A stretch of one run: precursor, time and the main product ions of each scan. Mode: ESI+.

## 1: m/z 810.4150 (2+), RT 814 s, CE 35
# MZ,rel_int
666.1617,0.172
680.0530,0.779
681.0444,0.164
722.5610,0.165
736.3353,0.979
737.1004,1.000
738.0529,0.097
787.7874,0.163
788.5408,0.173
793.1883,0.078
801.7554,0.364
802.5341,0.140
994.4868,0.071
1065.3534,0.129
1164.4570,0.355
1165.4479,0.181
1221.5286,0.131
1222.4968,0.079

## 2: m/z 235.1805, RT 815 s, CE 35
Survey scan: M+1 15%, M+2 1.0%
# MZ,rel_int
86.0807,1.000
87.0487,0.558
166.1190,0.171

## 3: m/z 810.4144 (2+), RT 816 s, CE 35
# MZ,rel_int
666.1130,0.224
680.0744,0.945
681.0545,0.198
722.7274,0.233
736.3289,0.957
737.0010,1.000
738.0261,0.069
788.0856,0.311
793.3203,0.135
801.8117,0.268
994.4003,0.064
1065.4149,0.153
1066.4369,0.078
1164.4677,0.321
1165.4280,0.174
1166.4554,0.080
1221.4941,0.140
1222.4575,0.102

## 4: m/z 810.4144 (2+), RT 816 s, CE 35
# MZ,rel_int
665.8399,0.125
666.6666,0.108
679.8513,0.450
680.6332,0.427
722.5792,0.193
736.3284,0.729
737.0757,1.000
788.2584,0.279
793.6805,0.057
801.3458,0.070
802.0266,0.441
994.3574,0.073
1065.4172,0.119
1066.4750,0.061
1164.4414,0.290
1165.4868,0.162
1221.4618,0.117
1222.5557,0.077

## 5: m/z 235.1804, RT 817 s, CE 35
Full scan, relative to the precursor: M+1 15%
# MZ,rel_int
86.0601,1.000
87.0974,0.479
166.0595,0.174

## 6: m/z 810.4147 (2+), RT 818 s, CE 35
# MZ,rel_int
666.0966,0.237
679.8289,0.426
680.5101,0.471
722.3405,0.135
722.9520,0.075
736.3060,0.870
737.0695,1.000
787.7817,0.113
788.5486,0.153
793.6129,0.093
802.0070,0.214
1065.4302,0.134
1066.4697,0.072
1164.4714,0.335
1165.5092,0.166
1166.4696,0.070
1221.4592,0.120
1222.5177,0.083

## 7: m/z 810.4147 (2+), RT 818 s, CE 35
# MZ,rel_int
665.8061,0.115
666.4672,0.106
679.8160,0.414
680.5337,0.448
722.4668,0.151
723.2407,0.098
736.3234,0.812
737.0637,1.000
788.1154,0.226
793.5433,0.068
801.7983,0.417
802.4025,0.119
994.4036,0.077
1065.5300,0.109
1164.4067,0.272
1165.5100,0.175
1221.4524,0.110
1222.5958,0.074

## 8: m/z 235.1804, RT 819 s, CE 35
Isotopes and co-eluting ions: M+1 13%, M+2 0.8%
# MZ,rel_int
86.0295,1.000
87.0826,0.500
166.1573,0.151

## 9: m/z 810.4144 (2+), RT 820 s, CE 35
# MZ,rel_int
666.1152,0.238
680.0293,0.829
681.0820,0.182
722.6984,0.223
736.3793,1.000
737.0602,0.937
737.9799,0.084
787.9067,0.178
788.5373,0.156
793.5366,0.088
801.8638,0.246
994.4979,0.072
1065.3928,0.140
1066.4480,0.079
1164.4720,0.333
1165.4683,0.217
1221.5330,0.140
1222.5608,0.079

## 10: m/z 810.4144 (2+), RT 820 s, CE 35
# MZ,rel_int
666.0493,0.123
679.8014,0.259
680.5421,0.280
722.3420,0.062
723.0881,0.076
736.5912,1.000
737.5800,0.151
788.0475,0.165
793.3269,0.043
801.8167,0.240
802.4955,0.069
1065.4072,0.080
1164.4482,0.177
1165.4956,0.106
1166.4860,0.042
1221.4764,0.065
1222.5103,0.053

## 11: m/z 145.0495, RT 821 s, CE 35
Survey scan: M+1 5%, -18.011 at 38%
# MZ,rel_int
75.0013,0.054
85.0038,0.093
96.9842,0.055
99.0210,0.287
126.9977,1.000

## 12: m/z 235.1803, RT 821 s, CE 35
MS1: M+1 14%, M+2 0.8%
# MZ,rel_int
86.0650,1.000
87.0400,0.515
166.1427,0.188

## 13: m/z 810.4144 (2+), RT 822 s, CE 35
# MZ,rel_int
666.0309,0.107
680.0445,0.496
681.0389,0.107
722.6691,0.130
736.5884,1.000
737.6286,0.185
787.7928,0.072
788.4368,0.073
801.8058,0.099
994.3849,0.042
1065.3820,0.078
1066.4363,0.046
1164.3972,0.157
1165.4805,0.114
1221.4335,0.070

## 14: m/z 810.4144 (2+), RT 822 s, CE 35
# MZ,rel_int
666.0854,0.124
679.7827,0.297
680.4169,0.216
681.1252,0.099
722.3819,0.058
736.5753,1.000
737.4111,0.180
738.0871,0.082
787.8090,0.080
788.5415,0.118
794.0189,0.054
801.7865,0.236
802.5510,0.069
1065.3833,0.081
1066.4207,0.061
1164.4482,0.174
1165.5396,0.126
1221.4274,0.067

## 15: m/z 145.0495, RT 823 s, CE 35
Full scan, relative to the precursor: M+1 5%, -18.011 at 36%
# MZ,rel_int
74.9419,0.052
84.9570,0.096
97.0528,0.054
99.0192,0.268
126.9602,1.000
128.0007,0.047

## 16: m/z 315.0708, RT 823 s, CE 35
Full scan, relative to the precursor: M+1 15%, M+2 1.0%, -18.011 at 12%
# MZ,rel_int
127.0225,0.145
152.9631,1.000
171.0720,0.169
297.0040,0.312

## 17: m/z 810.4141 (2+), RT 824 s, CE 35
# MZ,rel_int
665.7299,0.080
666.4828,0.097
679.8021,0.326
680.4977,0.320
681.5390,0.046
722.6550,0.113
736.5597,1.000
737.5009,0.233
788.0436,0.167
793.1537,0.056
801.7097,0.119
994.3754,0.044
1065.4894,0.097
1164.4352,0.213
1165.4468,0.087
1166.4575,0.059
1221.5120,0.082
1222.5426,0.050

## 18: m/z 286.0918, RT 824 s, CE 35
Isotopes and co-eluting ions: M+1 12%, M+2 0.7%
# MZ,rel_int
106.0749,0.221
108.9968,0.107
124.0374,0.760
125.1136,0.056
127.0114,0.066
250.0481,1.000
251.1055,0.132
268.0953,0.768
269.1921,0.116

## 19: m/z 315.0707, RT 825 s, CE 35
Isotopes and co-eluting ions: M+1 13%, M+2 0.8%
# MZ,rel_int
127.0512,0.127
153.0222,1.000
171.0329,0.157
297.0812,0.288

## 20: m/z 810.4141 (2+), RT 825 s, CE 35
# MZ,rel_int
666.1880,0.145
680.1168,0.487
681.0065,0.091
722.3503,0.067
722.9979,0.097
736.6548,1.000
737.5186,0.166
787.8315,0.065
788.4324,0.101
801.8118,0.359
802.5248,0.277
1065.3932,0.066
1066.4355,0.053
1164.5118,0.178
1165.5186,0.150
1166.4858,0.042
1221.4602,0.068
1222.5200,0.058

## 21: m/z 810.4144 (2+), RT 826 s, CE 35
# MZ,rel_int
665.8000,0.087
666.5306,0.085
679.8160,0.293
680.4966,0.317
722.5950,0.146
723.6082,0.047
736.5270,1.000
737.5112,0.221
787.8137,0.079
788.6503,0.092
793.0966,0.067
802.0264,0.135
994.4511,0.046
1065.4094,0.076
1164.4797,0.203
1165.5385,0.113
1221.4701,0.085
1222.5549,0.069

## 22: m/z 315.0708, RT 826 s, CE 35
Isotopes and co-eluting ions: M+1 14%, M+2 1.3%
# MZ,rel_int
127.0091,0.123
153.0215,1.000
171.0191,0.145
297.0340,0.270

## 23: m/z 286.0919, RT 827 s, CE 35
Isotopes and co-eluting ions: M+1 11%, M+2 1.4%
# MZ,rel_int
106.0255,0.281
109.0701,0.078
124.0069,0.769
125.1053,0.042
126.9740,0.071
250.1075,1.000
251.1000,0.113
268.0402,0.745
269.0276,0.111

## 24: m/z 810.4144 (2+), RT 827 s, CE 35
# MZ,rel_int
666.1165,0.161
679.8466,0.266
680.5090,0.519
722.3337,0.059
722.9774,0.102
736.3312,0.461
737.0270,1.000
788.2498,0.186
788.9048,0.064
801.8320,0.381
802.5153,0.349
1065.3927,0.101
1066.4178,0.068
1164.3965,0.207
1165.4855,0.196
1166.5450,0.061
1221.4846,0.089
1222.5106,0.106

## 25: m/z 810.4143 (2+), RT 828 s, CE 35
# MZ,rel_int
666.0695,0.109
680.0600,0.465
681.1302,0.079
722.4101,0.059
723.1458,0.087
736.6246,1.000
737.5718,0.167
788.0629,0.140
793.2757,0.049
801.7828,0.250
802.5943,0.068
1065.5189,0.061
1164.5725,0.158
1165.4451,0.101
1166.5280,0.043
1221.5240,0.066
1222.5142,0.047

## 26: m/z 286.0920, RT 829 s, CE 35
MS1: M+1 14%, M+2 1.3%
# MZ,rel_int
106.0634,0.180
109.0309,0.068
123.9971,0.666
127.0113,0.066
139.9555,0.063
250.0429,1.000
268.0546,0.786

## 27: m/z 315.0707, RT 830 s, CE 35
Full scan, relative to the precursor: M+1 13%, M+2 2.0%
# MZ,rel_int
126.9901,0.086
153.0366,1.000
170.9992,0.136
297.0479,0.236

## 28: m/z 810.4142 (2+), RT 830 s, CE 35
# MZ,rel_int
666.2602,0.177
679.8235,0.518
680.5448,0.396
722.3068,0.083
723.0612,0.183
736.3820,0.973
737.0615,1.000
788.0444,0.307
793.0992,0.081
794.0204,0.083
801.4852,0.115
802.1217,0.180
1065.4146,0.115
1164.4552,0.291
1165.5168,0.170
1166.4722,0.082
1221.5293,0.124
1222.5555,0.079

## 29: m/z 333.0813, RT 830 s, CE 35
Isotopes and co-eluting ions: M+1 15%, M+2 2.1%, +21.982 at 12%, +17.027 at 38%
# MZ,rel_int
171.0817,0.055
314.9309,1.000

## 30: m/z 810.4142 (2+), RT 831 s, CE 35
# MZ,rel_int
665.9061,0.081
666.5878,0.120
679.8000,0.168
680.5720,0.611
722.7055,0.123
736.4265,0.406
737.1163,1.000
788.2961,0.172
794.0176,0.052
801.5803,0.082
802.2673,0.547
1065.4757,0.079
1066.3962,0.074
1164.4458,0.147
1165.4985,0.234
1166.4753,0.069
1221.5109,0.064
1222.6028,0.093

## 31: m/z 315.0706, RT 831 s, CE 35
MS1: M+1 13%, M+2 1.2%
# MZ,rel_int
127.0396,0.096
152.9962,1.000
154.0009,0.042
171.0412,0.158
297.1139,0.215

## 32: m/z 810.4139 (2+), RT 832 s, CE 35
# MZ,rel_int
666.0735,0.208
680.0870,0.803
680.9911,0.193
722.3140,0.114
723.1736,0.137
736.3308,0.881
737.0007,1.000
738.0760,0.074
788.1036,0.256
789.0176,0.087
801.8006,0.434
802.5276,0.100
1065.4489,0.140
1066.4349,0.075
1164.3939,0.290
1165.4661,0.159
1166.5443,0.098
1221.5566,0.102

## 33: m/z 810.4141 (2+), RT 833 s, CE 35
# MZ,rel_int
666.0295,0.205
679.5768,0.085
680.3058,0.828
722.2913,0.082
722.9880,0.097
727.6544,0.062
736.3040,0.923
737.0942,1.000
788.1057,0.232
793.1192,0.091
801.4536,0.099
802.1328,0.143
994.4853,0.077
1065.3707,0.120
1164.4995,0.295
1165.5200,0.199
1221.5029,0.110
1222.5579,0.074

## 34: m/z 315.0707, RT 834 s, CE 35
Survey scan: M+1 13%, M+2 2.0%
# MZ,rel_int
127.0960,0.137
153.0318,1.000
171.0393,0.200
297.0223,0.278

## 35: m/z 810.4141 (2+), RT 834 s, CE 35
# MZ,rel_int
666.1639,0.112
680.0427,0.458
680.9285,0.073
722.6423,0.114
736.0282,0.050
736.7054,1.000
738.0067,0.075
787.8011,0.086
788.5577,0.113
793.4361,0.073
802.0128,0.280
1065.4570,0.089
1164.4592,0.167
1165.4812,0.111
1166.4502,0.047
1221.5325,0.080
1222.5063,0.045

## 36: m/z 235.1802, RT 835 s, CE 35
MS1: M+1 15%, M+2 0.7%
# MZ,rel_int
86.0474,1.000
87.0869,0.577
166.0468,0.184

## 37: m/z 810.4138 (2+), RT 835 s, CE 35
# MZ,rel_int
665.7667,0.046
666.5417,0.070
680.0322,0.468
681.0026,0.095
722.5760,0.117
736.5697,1.000
737.5714,0.187
787.8006,0.101
788.5789,0.090
793.1450,0.069
801.7602,0.136
994.4261,0.048
1065.3995,0.072
1066.3921,0.042
1164.5095,0.179
1165.5081,0.118
1221.4879,0.064
1222.5309,0.059

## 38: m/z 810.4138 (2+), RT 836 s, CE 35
# MZ,rel_int
666.1096,0.202
680.0547,0.761
681.0507,0.190
722.5965,0.231
736.3994,1.000
737.0649,0.910
738.0649,0.088
788.1401,0.287
793.5134,0.106
801.3593,0.062
801.9874,0.436
1065.4640,0.128
1066.4670,0.062
1164.4348,0.296
1165.4521,0.207
1166.4536,0.065
1221.5206,0.129
1222.5341,0.073

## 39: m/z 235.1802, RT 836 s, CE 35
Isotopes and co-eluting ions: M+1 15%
# MZ,rel_int
86.0525,1.000
87.1071,0.061

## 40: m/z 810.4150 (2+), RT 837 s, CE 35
# MZ,rel_int
666.1021,0.134
679.8083,0.297
680.5157,0.316
722.6802,0.121
727.5787,0.047
736.5570,1.000
737.5211,0.187
787.8422,0.078
788.4825,0.097
794.0219,0.051
801.9792,0.118
994.3438,0.043
1065.4930,0.092
1164.4089,0.193
1165.4619,0.125
1166.4849,0.043
1221.4143,0.076
1222.4358,0.066

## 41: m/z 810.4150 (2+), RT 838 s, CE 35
# MZ,rel_int
665.8961,0.110
666.5482,0.109
679.7672,0.451
680.5468,0.484
722.5725,0.203
736.3438,1.000
737.0798,0.911
738.0590,0.084
788.0682,0.284
793.0942,0.074
794.1240,0.089
802.0576,0.468
1065.4055,0.124
1066.4299,0.074
1164.3837,0.335
1165.4800,0.202
1221.4575,0.149
1222.4951,0.089

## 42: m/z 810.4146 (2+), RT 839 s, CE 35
# MZ,rel_int
666.0079,0.183
679.7979,0.472
680.5144,0.481
722.2781,0.086
722.9353,0.084
736.3432,1.000
736.9507,0.661
737.5577,0.243
787.8219,0.172
788.6052,0.153
793.2137,0.087
802.0074,0.178
994.3840,0.065
1065.4033,0.132
1164.3900,0.279
1165.5251,0.211
1221.4976,0.112
1222.4734,0.089

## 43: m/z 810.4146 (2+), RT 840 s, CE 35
# MZ,rel_int
665.8879,0.066
666.5587,0.081
679.8651,0.317
680.7094,0.275
722.5774,0.097
736.6186,1.000
737.5483,0.152
788.1658,0.164
793.6644,0.042
801.4902,0.055
802.1790,0.253
1065.3899,0.079
1066.4442,0.041
1164.4463,0.167
1165.4855,0.109
1166.5848,0.045
1221.4700,0.070

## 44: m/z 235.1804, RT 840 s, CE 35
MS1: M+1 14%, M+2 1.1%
# MZ,rel_int
86.0493,1.000
87.0403,0.065

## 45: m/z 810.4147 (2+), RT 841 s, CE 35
# MZ,rel_int
666.1102,0.203
679.7979,0.495
680.5926,0.528
722.3979,0.124
723.2899,0.133
727.7271,0.069
736.3454,1.000
737.0822,0.876
738.0237,0.067
788.0703,0.229
793.0145,0.110
801.7838,0.251
1065.3582,0.131
1066.3987,0.073
1164.4636,0.363
1165.4966,0.190
1221.4695,0.141
1222.5151,0.091

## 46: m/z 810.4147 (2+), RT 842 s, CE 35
# MZ,rel_int
666.0823,0.128
679.8218,0.255
680.6660,0.361
722.4426,0.058
723.0493,0.075
736.5961,1.000
737.5312,0.225
787.7821,0.103
788.4542,0.083
793.1057,0.051
801.3885,0.057
802.0388,0.256
1065.4784,0.078
1164.5046,0.185
1165.4678,0.112
1166.4517,0.044
1221.4506,0.084
1222.5841,0.063

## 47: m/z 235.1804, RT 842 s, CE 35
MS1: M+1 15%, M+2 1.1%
# MZ,rel_int
86.0461,1.000
87.0306,0.056

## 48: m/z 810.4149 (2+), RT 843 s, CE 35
# MZ,rel_int
666.0791,0.202
680.0490,0.723
681.0323,0.133
722.7121,0.182
727.7689,0.062
736.3903,1.000
737.1049,0.828
788.0562,0.208
793.1373,0.101
794.1127,0.060
801.7766,0.174
994.4135,0.068
1065.4052,0.116
1066.4456,0.070
1164.4166,0.291
1165.5592,0.188
1221.4817,0.124
1222.5605,0.084

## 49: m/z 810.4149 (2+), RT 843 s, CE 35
# MZ,rel_int
666.0640,0.123
680.0764,0.535
681.1418,0.111
722.6569,0.132
736.5637,1.000
737.5450,0.242
788.0305,0.161
793.0533,0.053
794.0849,0.043
801.7202,0.240
802.5216,0.085
994.3616,0.048
1065.4340,0.088
1066.5303,0.055
1164.4934,0.178
1165.4897,0.120
1221.4520,0.085
1222.5521,0.055

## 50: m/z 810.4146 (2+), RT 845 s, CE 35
# MZ,rel_int
665.8257,0.061
666.5303,0.085
680.0822,0.511
681.0656,0.101
722.6196,0.115
736.5295,1.000
737.5385,0.186
788.0267,0.156
789.0898,0.050
793.1678,0.050
801.7397,0.134
994.4039,0.045
1065.3882,0.073
1066.4773,0.042
1164.4109,0.183
1165.4789,0.097
1221.5121,0.067
1222.5045,0.058

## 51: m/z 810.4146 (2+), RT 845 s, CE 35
# MZ,rel_int
666.1264,0.171
679.8881,0.456
680.5502,0.355
722.4036,0.102
723.2126,0.115
736.3065,0.771
737.0403,1.000
738.0407,0.063
787.9003,0.165
788.6038,0.096
793.6899,0.079
801.4940,0.074
802.0972,0.377
1065.3661,0.125
1164.4927,0.238
1165.5488,0.187
1221.5187,0.126
1222.5200,0.061

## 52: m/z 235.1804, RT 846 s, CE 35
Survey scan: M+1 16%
# MZ,rel_int
86.0455,1.000
87.0828,0.064

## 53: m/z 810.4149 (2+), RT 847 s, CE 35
# MZ,rel_int
665.8136,0.134
666.6787,0.133
679.8195,0.453
680.5892,0.537
722.3193,0.098
723.1206,0.139
736.3384,1.000
737.0737,0.838
788.0823,0.232
793.2947,0.083
801.7520,0.172
994.3885,0.068
1065.3560,0.127
1066.5410,0.083
1164.4785,0.288
1165.5068,0.171
1221.4822,0.123
1222.5667,0.086

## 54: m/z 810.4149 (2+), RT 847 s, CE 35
# MZ,rel_int
666.0895,0.203
679.8179,0.397
680.5738,0.516
722.6735,0.206
736.3410,1.000
737.1263,0.934
788.0525,0.235
788.9408,0.063
793.4207,0.100
801.8409,0.435
802.5440,0.080
994.5164,0.062
1065.3989,0.127
1066.4429,0.080
1164.4935,0.319
1165.5543,0.184
1221.4315,0.107
1222.5227,0.085

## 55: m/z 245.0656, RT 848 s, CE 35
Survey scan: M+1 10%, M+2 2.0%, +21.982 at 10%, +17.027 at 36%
# MZ,rel_int
139.0262,0.299
156.9461,0.090
198.9961,0.043
209.0364,0.217
226.9431,1.000

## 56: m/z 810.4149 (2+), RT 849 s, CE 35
# MZ,rel_int
665.8143,0.067
666.5316,0.085
679.8787,0.316
680.5534,0.294
681.5087,0.040
722.6369,0.134
736.5882,1.000
737.6031,0.145
788.0078,0.139
789.0105,0.048
793.7204,0.051
801.9472,0.141
1065.4475,0.087
1066.4131,0.042
1164.4016,0.183
1165.4838,0.143
1221.5227,0.077
1222.5050,0.054

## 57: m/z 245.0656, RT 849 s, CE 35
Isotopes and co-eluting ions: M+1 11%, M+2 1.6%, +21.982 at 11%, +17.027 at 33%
# MZ,rel_int
139.0294,0.304
156.9930,0.085
198.9606,0.044
209.0373,0.233
226.8679,1.000

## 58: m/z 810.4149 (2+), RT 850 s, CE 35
# MZ,rel_int
665.7790,0.062
666.5628,0.137
679.8144,0.214
680.4721,0.477
722.7193,0.175
736.2807,0.322
737.0106,1.000
788.2709,0.145
793.7305,0.065
802.1078,0.620
802.9699,0.062
1065.4209,0.077
1066.4929,0.071
1164.4473,0.147
1165.4490,0.187
1166.5092,0.057
1221.4907,0.068
1222.5566,0.106

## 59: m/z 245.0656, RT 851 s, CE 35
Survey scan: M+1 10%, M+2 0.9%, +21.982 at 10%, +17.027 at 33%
# MZ,rel_int
138.9856,0.295
156.9759,0.090
209.0381,0.217
226.9071,1.000

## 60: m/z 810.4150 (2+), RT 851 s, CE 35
# MZ,rel_int
666.1341,0.122
680.0480,0.464
681.0414,0.090
722.3827,0.068
723.1426,0.080
736.7310,1.000
738.0065,0.043
788.0797,0.138
793.1851,0.057
801.8981,0.091
994.3533,0.040
1065.4486,0.078
1066.4866,0.050
1164.4692,0.176
1165.4437,0.090
1221.4789,0.073
1222.5332,0.050

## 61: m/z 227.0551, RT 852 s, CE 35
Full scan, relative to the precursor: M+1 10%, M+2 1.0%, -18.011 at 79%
# MZ,rel_int
95.1007,0.127
120.9747,0.057
138.9866,0.796
199.0749,0.136
208.9870,1.000

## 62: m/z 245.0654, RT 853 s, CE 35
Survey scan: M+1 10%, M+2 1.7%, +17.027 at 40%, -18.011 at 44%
# MZ,rel_int
139.0300,0.284
156.9936,0.085
199.0744,0.041
209.0218,0.215
226.8926,1.000

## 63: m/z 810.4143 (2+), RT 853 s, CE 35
# MZ,rel_int
665.7792,0.101
666.5645,0.121
679.7794,0.383
680.5225,0.456
722.3931,0.104
723.1686,0.161
736.3710,1.000
737.1144,0.879
787.8318,0.119
788.4794,0.157
793.1530,0.098
801.8792,0.220
1065.3906,0.121
1066.4376,0.079
1164.4670,0.290
1165.5087,0.185
1221.5125,0.106
1222.5104,0.070

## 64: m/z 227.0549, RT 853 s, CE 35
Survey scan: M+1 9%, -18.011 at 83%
# MZ,rel_int
95.0753,0.124
121.0374,0.062
138.9938,0.771
199.1155,0.127
209.0215,1.000

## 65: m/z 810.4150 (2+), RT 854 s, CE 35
# MZ,rel_int
666.1022,0.124
680.0404,0.504
681.0434,0.122
722.4316,0.084
723.1326,0.070
736.5844,1.000
737.5093,0.186
788.1122,0.156
789.0620,0.053
793.0922,0.065
793.9741,0.057
801.4133,0.058
802.0355,0.111
1065.4316,0.091
1164.4182,0.231
1165.5172,0.131
1221.4719,0.091
1222.5188,0.059

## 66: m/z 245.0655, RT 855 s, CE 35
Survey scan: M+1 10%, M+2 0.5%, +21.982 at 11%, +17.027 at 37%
# MZ,rel_int
139.0251,0.278
156.9555,0.072
209.0488,0.198
226.9346,1.000

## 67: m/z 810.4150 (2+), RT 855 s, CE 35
# MZ,rel_int
666.1235,0.142
680.0890,0.508
681.0181,0.115
722.4156,0.074
723.0744,0.099
736.6425,1.000
737.4059,0.173
787.7338,0.059
788.5697,0.140
801.8002,0.354
802.5279,0.257
1065.4470,0.072
1066.4247,0.052
1164.4874,0.186
1165.4517,0.140
1166.4479,0.056
1221.4813,0.071
1222.5861,0.079

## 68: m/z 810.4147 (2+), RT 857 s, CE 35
# MZ,rel_int
665.8409,0.067
666.4626,0.076
679.8422,0.254
680.5089,0.317
722.6378,0.091
736.5850,1.000
737.4946,0.154
738.0952,0.072
788.1229,0.171
789.0393,0.042
793.1799,0.049
801.7489,0.255
802.4948,0.068
1065.4596,0.089
1164.4229,0.200
1165.5039,0.110
1221.6033,0.058
1222.5029,0.048

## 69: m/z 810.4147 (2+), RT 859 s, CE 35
# MZ,rel_int
665.8751,0.071
666.6362,0.082
679.7974,0.266
680.5970,0.346
722.6260,0.117
736.5352,1.000
737.5128,0.217
788.0921,0.143
793.1818,0.058
793.9821,0.047
801.4637,0.062
802.0761,0.231
1065.4470,0.084
1066.4680,0.051
1164.4279,0.198
1165.5255,0.107
1221.4620,0.073
1222.4998,0.048

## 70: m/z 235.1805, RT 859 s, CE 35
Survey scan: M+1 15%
# MZ,rel_int
86.0464,1.000
87.0557,0.543
166.1079,0.177

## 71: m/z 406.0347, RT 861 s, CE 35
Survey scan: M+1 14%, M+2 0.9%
# MZ,rel_int
365.0463,1.000
366.0048,0.131
382.7557,0.315

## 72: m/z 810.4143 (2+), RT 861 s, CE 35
# MZ,rel_int
665.8341,0.133
666.5384,0.121
680.0429,0.792
681.0655,0.197
722.4233,0.117
723.0565,0.139
736.3378,0.813
737.0029,1.000
738.0038,0.107
788.0899,0.235
793.4738,0.079
801.8765,0.525
1065.4700,0.119
1066.4116,0.063
1164.4597,0.310
1165.5018,0.183
1221.5006,0.097
1222.5339,0.074

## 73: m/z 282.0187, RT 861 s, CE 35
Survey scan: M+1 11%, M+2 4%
# MZ,rel_int
241.0244,1.000
258.9259,0.229

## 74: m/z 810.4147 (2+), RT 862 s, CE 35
# MZ,rel_int
666.0352,0.137
680.0444,0.509
681.0014,0.094
722.6221,0.139
736.5678,1.000
737.4923,0.206
788.0554,0.161
789.0497,0.044
793.1578,0.071
801.7867,0.164
1065.4785,0.070
1066.4825,0.040
1164.4360,0.192
1165.4524,0.111
1166.4396,0.042
1221.4985,0.094
1222.6204,0.048

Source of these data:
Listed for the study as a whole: Jatropha curcas, blank sample
Instrument: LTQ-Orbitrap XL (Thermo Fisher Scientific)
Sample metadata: tissue: fruit; organism: Jatropha curcas; dev stage: stage 3; isolate: KDRI2022_SE15_JC0003
Data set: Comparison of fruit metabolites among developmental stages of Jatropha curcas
